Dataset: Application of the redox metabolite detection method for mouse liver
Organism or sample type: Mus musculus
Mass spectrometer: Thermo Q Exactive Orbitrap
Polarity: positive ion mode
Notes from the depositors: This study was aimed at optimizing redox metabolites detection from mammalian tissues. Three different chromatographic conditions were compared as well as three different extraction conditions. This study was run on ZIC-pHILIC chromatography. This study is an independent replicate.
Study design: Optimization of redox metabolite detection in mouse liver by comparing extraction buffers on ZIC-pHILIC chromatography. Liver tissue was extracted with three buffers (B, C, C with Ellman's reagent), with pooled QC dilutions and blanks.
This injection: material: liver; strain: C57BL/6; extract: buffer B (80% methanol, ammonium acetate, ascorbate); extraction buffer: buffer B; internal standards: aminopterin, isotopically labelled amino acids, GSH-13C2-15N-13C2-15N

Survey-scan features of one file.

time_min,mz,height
16.96,203.223,1.9e4
16.99,177.142,1.1e5
16.99,177.157,7.7e4
16.99,212.986,2.5e4
16.99,418.893,2.4e4
16.99,612.181,2.3e4
16.99,164.136,2.1e4
17.01,415.211,2.0e4
17.04,139.018,1.3e5
17.04,274.910,3.0e4
17.04,131.086,2.3e4
17.04,100.039,2.3e4
17.04,664.462,2.2e4
17.04,261.946,1.9e4
17.06,143.154,2.3e4
17.06,183.138,1.9e4
17.06,166.098,1.9e4
17.09,126.055,6.5e4
17.09,146.081,2.2e4
17.09,140.107,2.1e4
17.11,252.123,2.6e4
17.11,136.076,2.0e4
17.11,759.221,2.0e4
17.11,400.883,2.0e4
17.11,526.431,1.9e4
17.11,302.869,1.9e4
17.14,256.983,3.9e4
17.14,224.084,2.2e4
17.16,133.101,2.4e4
17.16,612.181,2.2e4
17.16,177.213,2.1e4
17.16,223.064,2.0e4
17.16,111.117,2.0e4
17.21,177.157,9.0e4
17.21,98.984,3.9e4
17.21,171.959,2.9e4
17.21,200.201,1.9e4
17.24,317.149,2.2e4
17.26,139.018,1.2e5
17.26,87.044,2.6e4
17.26,327.078,2.4e4
17.26,340.915,2.1e4
17.29,184.073,1.6e5
17.29,202.069,1.3e5
17.29,162.113,1.3e5
17.29,342.139,1.2e5
17.29,323.145,1.0e5
17.29,132.077,7.7e4
17.29,173.092,7.7e4
17.29,364.121,7.6e4
17.29,203.053,7.5e4
17.29,180.087,7.4e4
17.29,309.129,5.3e4
17.29,147.077,4.2e4
17.29,144.102,3.7e4
17.29,375.925,3.3e4
17.29,178.123,3.2e4
17.29,225.196,3.1e4
17.29,348.070,2.9e4
17.29,251.070,2.3e4
17.29,380.241,2.2e4
17.29,148.025,2.0e4
17.29,146.081,1.9e4
17.31,274.994,8.6e4
17.31,580.322,3.1e4
17.31,117.102,2.5e4
17.31,413.884,2.2e4
17.31,163.079,2.1e4
17.31,108.044,2.0e4
17.34,247.227,2.4e4
17.34,125.060,2.2e4
17.34,125.038,1.9e4
17.36,154.123,2.4e4
17.39,88.112,2.8e4
17.39,112.076,2.4e4
17.41,297.948,2.2e4
17.41,84.044,1.9e4
17.44,116.002,2.4e4
17.44,150.091,2.1e4
17.44,182.009,2.1e4
17.46,139.018,1.4e5
17.46,254.175,1.9e4
17.49,260.997,2.1e4
17.51,177.157,9.6e4
17.51,305.134,7.7e4
17.51,346.982,2.6e4
17.51,99.080,2.0e4
17.51,137.096,2.0e4
17.51,139.087,1.9e4
17.54,319.150,1.8e5
17.54,342.139,1.2e5
17.54,327.116,9.6e4
17.54,173.092,6.7e4
17.54,132.077,4.2e4
17.54,266.123,4.0e4
17.54,188.129,3.2e4
17.54,353.120,2.6e4
17.54,223.096,2.4e4
17.56,98.984,4.2e4
17.56,177.162,2.4e4
17.56,685.202,2.4e4
17.56,137.071,2.3e4
17.56,180.102,2.3e4
17.56,137.025,2.2e4
17.59,257.967,5.7e4
17.59,166.086,2.1e4
17.59,116.053,2.0e4
17.61,198.113,3.9e4
17.61,612.181,2.0e4
17.64,250.994,2.7e4
17.64,314.147,2.3e4
17.66,181.939,3.7e4
17.66,352.921,3.0e4
17.69,323.145,1.6e5
17.69,208.118,1.1e5
17.69,293.134,6.1e4
17.69,141.066,2.7e4
17.69,159.065,2.2e4
17.69,453.902,2.0e4
17.69,127.087,2.0e4
17.69,152.107,1.9e4
17.71,104.107,4.7e4
17.71,311.945,3.8e4
17.71,222.965,2.6e4
17.71,468.389,2.1e4
17.71,232.154,1.9e4
17.79,74.099,2.2e4
17.82,452.880,2.5e4
17.82,121.101,2.2e4
17.82,759.220,2.1e4
17.84,244.191,2.4e4
17.87,74.097,4.9e4
17.87,133.101,2.3e4
17.87,219.971,2.1e4
17.89,139.018,9.9e4
17.89,274.944,9.3e4
17.89,177.142,7.5e4
17.89,233.967,7.5e4
17.92,293.174,2.5e4
17.92,197.009,2.2e4
17.92,184.133,2.2e4
17.94,127.075,3.5e4
17.94,215.164,2.7e4
17.94,122.096,2.4e4
17.94,612.181,2.3e4
17.94,350.326,2.2e4
17.94,195.974,2.0e4
17.94,664.462,2.0e4
17.97,174.001,6.0e4
17.97,98.984,3.9e4
17.97,211.952,2.6e4
17.97,327.078,2.0e4
17.99,177.157,9.1e4
17.99,438.841,3.1e4
17.99,127.087,2.5e4
17.99,177.087,2.4e4
17.99,100.039,2.2e4
17.99,143.154,2.0e4
18.02,535.265,2.8e4
18.02,125.038,2.3e4
18.07,342.139,9.7e4
18.07,221.017,3.8e4
18.07,309.129,3.5e4
18.07,258.110,2.8e4
18.07,403.305,2.3e4
18.07,137.046,2.1e4
18.09,300.923,3.1e4
18.09,251.047,2.5e4
18.09,580.322,2.4e4
18.12,139.018,1.1e5
18.12,173.154,3.1e4
18.12,84.044,2.1e4
18.17,177.157,8.0e4
18.17,405.299,2.7e4
18.17,177.113,2.0e4
18.19,125.107,2.8e4
18.19,251.978,2.6e4
18.19,179.990,2.6e4
18.19,260.997,2.5e4
18.19,203.223,2.4e4
18.19,208.133,2.3e4
18.19,121.101,2.1e4
18.22,412.850,2.6e4
18.22,488.358,2.6e4
18.22,122.096,2.4e4
18.24,214.180,2.6e4
18.24,227.200,2.1e4
18.24,685.202,2.0e4
18.27,198.001,1.5e5
18.27,155.990,2.4e4
18.27,200.201,2.2e4
18.27,164.136,2.0e4
18.29,247.227,1.9e4
18.32,335.907,2.7e4
18.32,157.086,2.3e4
18.32,215.164,2.2e4
18.34,273.960,1.1e5
18.34,98.984,3.9e4
18.34,89.107,2.2e4
18.34,220.920,2.1e4
18.34,612.181,2.1e4
18.34,476.198,1.9e4
18.34,195.138,1.9e4
18.37,374.903,1.3e5
18.37,197.017,1.3e5
18.37,297.960,9.7e4
18.37,177.141,8.2e4
18.37,239.128,3.0e4
18.37,126.091,2.5e4
18.37,114.055,2.4e4
18.37,177.163,2.0e4
18.39,351.937,7.5e4
18.39,215.974,3.0e4
18.39,189.149,2.3e4
18.39,87.044,2.2e4
18.44,180.003,2.2e4
18.47,413.884,2.6e4
18.47,173.165,2.3e4
18.47,124.076,2.3e4
18.47,186.196,2.1e4
18.47,244.191,2.1e4
18.49,177.141,7.4e4
18.54,157.097,1.9e4
18.62,139.018,9.5e4
18.62,74.098,2.4e4
18.62,116.016,2.0e4
18.67,195.983,2.8e4
18.67,183.138,2.3e4
18.67,482.405,2.2e4
18.67,140.126,2.1e4
18.67,151.075,2.1e4
18.70,219.983,7.7e4
18.70,342.139,4.4e4
18.70,374.866,2.2e4
18.70,189.149,2.2e4
18.70,193.159,2.2e4
18.70,166.086,2.1e4
18.70,317.149,2.0e4
18.72,277.179,2.3e4
18.72,392.287,1.9e4
18.75,177.157,7.1e4
18.75,400.882,2.5e4
18.75,174.113,2.0e4
18.77,98.984,4.4e4
18.77,181.122,2.5e4
18.77,234.149,2.4e4
18.77,297.925,2.2e4
18.77,327.078,2.0e4
18.77,165.091,1.9e4
18.77,201.160,1.9e4
18.80,160.181,1.9e4
18.82,139.018,9.4e4
18.85,371.315,2.0e4
18.85,89.107,2.0e4
18.87,177.142,7.4e4
18.87,334.873,3.1e4
18.87,260.912,2.4e4
18.87,112.076,2.1e4
18.87,177.086,2.0e4
18.90,196.967,4.8e4
18.90,136.076,2.4e4
18.92,88.112,2.5e4
18.92,108.044,2.2e4
18.92,499.205,1.9e4
18.92,278.928,1.9e4
18.95,100.039,2.3e4
18.95,224.084,2.1e4
18.95,137.096,2.1e4
18.95,338.894,2.1e4
18.95,664.461,2.0e4
18.97,74.097,4.1e4
18.97,98.984,3.5e4
18.97,111.117,2.1e4
19.00,139.018,8.1e4
19.00,422.864,4.9e4
19.00,375.902,2.9e4
19.07,155.990,2.4e4
19.10,340.915,2.7e4
19.12,296.926,1.7e5
19.12,362.898,9.2e4
19.12,139.050,4.5e4
19.12,156.102,2.6e4
19.12,137.071,2.2e4
19.12,237.170,2.1e4
19.15,218.949,1.4e5
19.15,214.940,3.7e4
19.15,298.922,2.2e4
19.15,322.905,2.0e4
19.15,162.100,2.0e4
19.15,405.299,1.9e4
19.17,366.868,2.3e4
19.17,182.024,2.1e4
19.17,422.838,1.9e4
19.22,280.911,3.0e4
19.22,126.091,2.4e4
19.22,140.959,2.0e4
19.25,177.142,6.5e4
19.25,400.856,3.7e4
19.25,200.951,2.2e4
19.25,384.880,2.1e4
19.27,139.050,5.2e4
19.27,300.897,3.4e4
19.27,466.828,1.9e4
19.30,284.920,5.4e4
19.30,240.931,4.2e4
19.30,161.092,2.4e4
19.32,226.936,7.1e4
19.32,196.105,2.0e4
19.35,186.944,8.9e4
19.35,322.879,4.4e4
19.35,108.044,2.0e4
19.37,126.055,6.9e4
19.37,139.050,6.0e4
19.37,292.908,6.0e4
19.37,98.984,3.9e4
19.37,186.912,2.8e4
19.37,234.149,2.6e4
19.37,416.373,2.3e4
19.37,194.154,2.2e4
19.37,428.843,2.1e4
19.37,127.087,2.0e4
19.40,242.914,1.1e5
19.40,457.158,3.4e4
19.40,388.851,3.1e4
19.42,202.933,2.8e4
19.45,122.096,2.5e4
19.45,280.923,2.5e4
19.45,548.865,2.3e4
19.45,676.770,2.2e4
19.45,215.164,2.2e4
19.45,251.047,2.2e4
19.45,114.055,2.1e4
19.47,140.972,1.6e5
19.47,557.246,4.9e4
19.47,262.912,2.7e4
19.47,137.096,2.1e4
19.47,84.044,2.1e4
19.47,140.107,2.1e4
19.47,450.851,2.0e4
19.50,177.158,5.5e4
19.50,177.113,2.2e4
19.50,152.071,2.0e4
19.50,320.903,1.9e4
19.52,226.904,2.8e4
19.55,374.857,1.1e5
19.55,546.793,1.0e5
19.55,312.907,4.0e4
19.55,445.120,3.7e4
19.55,398.872,3.6e4
19.55,348.878,3.5e4
19.55,570.808,2.8e4
19.55,494.814,2.8e4
19.55,590.806,2.7e4
19.55,223.064,2.5e4
19.55,159.157,2.2e4
19.58,308.885,1.6e5
19.58,414.850,1.2e5
19.58,268.893,1.2e5
19.58,286.928,1.1e5
19.58,252.928,9.2e4
19.58,592.802,8.3e4
19.58,530.830,7.6e4
19.58,586.786,6.3e4
19.58,454.842,6.2e4
19.58,480.821,5.3e4
19.58,676.810,4.4e4
19.58,358.880,3.8e4
19.58,346.894,3.7e4
19.58,130.958,3.4e4
19.58,128.959,3.0e4
19.58,758.721,2.8e4
19.58,276.914,2.5e4
19.58,272.915,2.5e4
19.58,550.813,2.1e4
19.58,227.200,2.0e4
19.60,658.774,8.1e4
19.60,420.867,6.8e4
19.60,464.882,4.6e4
19.60,306.902,3.9e4
19.60,128.948,3.4e4
19.60,425.287,2.7e4
19.60,538.806,2.4e4
19.60,236.922,2.3e4
19.60,141.066,2.3e4
19.63,180.964,1.7e5
19.63,484.895,8.4e4
19.63,698.792,4.8e4
19.63,464.844,3.3e4
19.63,498.830,3.1e4
19.63,164.136,1.9e4
19.65,318.900,1.6e5
19.65,234.077,1.6e5
19.65,484.843,4.4e4
19.65,261.121,3.6e4
19.65,412.866,2.9e4
19.65,526.883,2.4e4
19.65,332.900,2.3e4
19.65,195.138,2.0e4
19.68,424.864,1.2e5
19.68,402.882,1.2e5
